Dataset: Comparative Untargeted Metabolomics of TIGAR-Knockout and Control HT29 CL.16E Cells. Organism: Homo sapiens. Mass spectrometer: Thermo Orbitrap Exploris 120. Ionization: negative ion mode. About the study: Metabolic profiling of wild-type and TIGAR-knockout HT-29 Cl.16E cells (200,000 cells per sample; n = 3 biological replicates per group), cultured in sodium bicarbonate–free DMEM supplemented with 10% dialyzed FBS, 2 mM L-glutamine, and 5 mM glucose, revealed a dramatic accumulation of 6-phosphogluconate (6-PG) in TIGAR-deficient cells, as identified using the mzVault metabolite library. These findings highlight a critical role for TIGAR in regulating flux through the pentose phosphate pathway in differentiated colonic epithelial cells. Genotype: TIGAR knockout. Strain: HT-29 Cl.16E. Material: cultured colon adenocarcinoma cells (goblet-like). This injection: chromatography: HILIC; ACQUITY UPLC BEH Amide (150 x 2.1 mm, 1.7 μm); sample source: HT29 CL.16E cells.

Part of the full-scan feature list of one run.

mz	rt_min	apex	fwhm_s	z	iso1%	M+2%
76.9700	0.03	4.9e6	24	-	-	-
112.9611	0.06	1.1e6	1	-	-	-
119.0170	0.10	3.2e6	14	-	-	-
112.9611	0.12	1.2e6	8	-	-	-
112.9611	0.20	1.1e6	5	-	-	-
160.9115	0.22	1.6e6	26	-	-	-
165.0196	0.28	1.1e6	2	-	-	-
182.9670	0.31	6.5e5	1	-	-	-
119.0170	0.34	3.1e6	6	-	-	-
112.9611	0.38	1.2e6	11	-	-	-
154.9474	0.45	7.1e5	1	-	-	-
119.0170	0.46	2.7e6	3	-	-	-
154.9474	0.48	8.3e5	3	-	-	-
95.9761	0.52	6.1e5	20	-	-	-
119.0170	0.52	2.9e6	5	-	-	-
154.9474	0.52	7.7e5	5	-	-	-
166.0622	0.52	4.7e5	4	-	-	-
274.1251	0.54	7.0e5	2	2	25	-
547.2617	0.55	1.1e6	2	1	28	12
287.1429	0.55	6.2e5	2	2	36	-
76.9700	0.55	4.9e6	13	-	-	-
281.0595	0.55	6.8e5	3	2	31	-
259.1115	0.55	6.6e5	2	2	22	-
272.1194	0.55	5.8e5	2	2	33	-
95.9802	0.56	6.1e5	10	-	-	-
488.0040	0.56	1.9e6	2	1	16	-
243.4985	0.56	1.5e6	2	2	28	-
248.0800	0.56	4.6e6	2	2	29	-
119.0170	0.57	2.5e6	6	-	-	-
105.9894	0.57	6.2e5	1	-	-	-
433.1403	0.58	4.5e6	2	1	26	-
666.0597	0.58	2.3e6	2	1	47	-
112.9611	0.58	1.3e6	2	-	-	-
523.1851	0.58	7.5e5	2	-	-	-
162.9579	0.58	1.9e6	38	-	-	-
317.1395	0.58	1.7e6	2	-	-	-
349.2411	0.58	1.3e6	2	-	-	-
184.9843	0.58	1.0e6	2	-	-	-
462.2048	0.58	8.9e5	2	-	-	-
549.2867	0.58	7.2e5	3	-	-	-
226.9945	0.58	6.9e5	2	-	-	-
217.9765	0.58	6.6e5	2	-	-	-
333.1718	0.58	5.1e5	2	-	-	-
98.9491	0.59	5.3e6	2	-	-	-
187.0070	0.59	5.2e6	1	1	8	-
105.9895	0.59	3.2e6	2	-	-	-
661.4390	0.59	2.4e6	2	1	57	15
100.9461	0.59	2.0e6	2	-	-	-
305.1404	0.59	2.0e6	2	-	-	-
557.2651	0.59	1.8e6	2	1	17	-
534.2627	0.59	1.4e6	2	1	27	-
354.2031	0.59	1.3e6	2	-	-	-
183.9675	0.59	1.2e6	31	-	-	-
478.1997	0.59	1.2e6	2	-	-	-
87.0034	0.59	1.2e6	2	-	-	-
535.2827	0.59	9.9e5	2	1	46	-
234.9837	0.59	7.7e5	2	-	-	-
350.1248	0.59	6.7e5	2	-	-	-
231.9921	0.59	6.7e5	2	-	-	-
96.9590	0.59	6.3e5	2	-	-	-
573.2078	0.59	5.9e5	2	-	-	-
245.0125	0.59	5.6e5	1	-	-	-
506.0146	0.59	5.1e5	2	-	-	-
513.2748	0.59	4.9e5	1	-	-	-
337.2055	0.59	4.6e6	2	1	14	-
421.2261	0.59	4.1e6	2	1	20	-
947.5722	0.59	2.9e6	2	1	62	-
279.1637	0.59	2.7e6	2	1	15	-
266.1476	0.59	2.6e6	2	-	-	-
739.4377	0.59	2.5e6	2	1	45	-
381.2311	0.59	2.4e6	2	1	27	-
731.4594	0.59	1.9e6	2	1	55	-
559.3341	0.59	1.4e6	1	-	-	-
459.2302	0.59	1.3e6	2	-	-	-
96.9601	0.59	1.3e6	3	-	-	-
237.1167	0.59	1.2e6	2	-	-	-
553.2846	0.59	1.1e6	2	-	-	-
665.3551	0.59	1.1e6	3	1	47	-
430.0235	0.59	9.9e5	2	-	-	-
381.2463	0.59	9.3e5	2	-	-	-
433.2147	0.59	8.6e5	2	-	-	-
939.5940	0.59	7.7e5	2	-	-	-
367.2154	0.59	7.3e5	2	-	-	-
203.0020	0.59	6.1e5	3	-	-	-
118.3214	0.59	4.6e5	2	-	-	-
458.2571	0.59	4.6e5	2	-	-	-
172.9914	0.60	3.2e6	2	-	-	-
397.2260	0.60	3.0e6	2	1	25	-
190.8847	0.60	2.8e6	2	-	-	-
531.3031	0.60	2.3e6	2	-	-	-
463.2885	0.60	1.1e6	2	-	-	-
430.0598	0.60	1.1e6	2	-	-	-
367.2306	0.60	1.1e6	2	-	-	-
457.2503	0.60	8.4e5	2	-	-	-
188.9863	0.60	7.5e5	2	-	-	-
813.4896	0.60	6.4e5	2	-	-	-
197.0204	0.60	5.8e5	2	-	-	-
753.4413	0.60	5.6e5	2	-	-	-
471.2668	0.60	4.8e5	1	-	-	-
759.4913	0.60	4.7e5	1	-	-	-
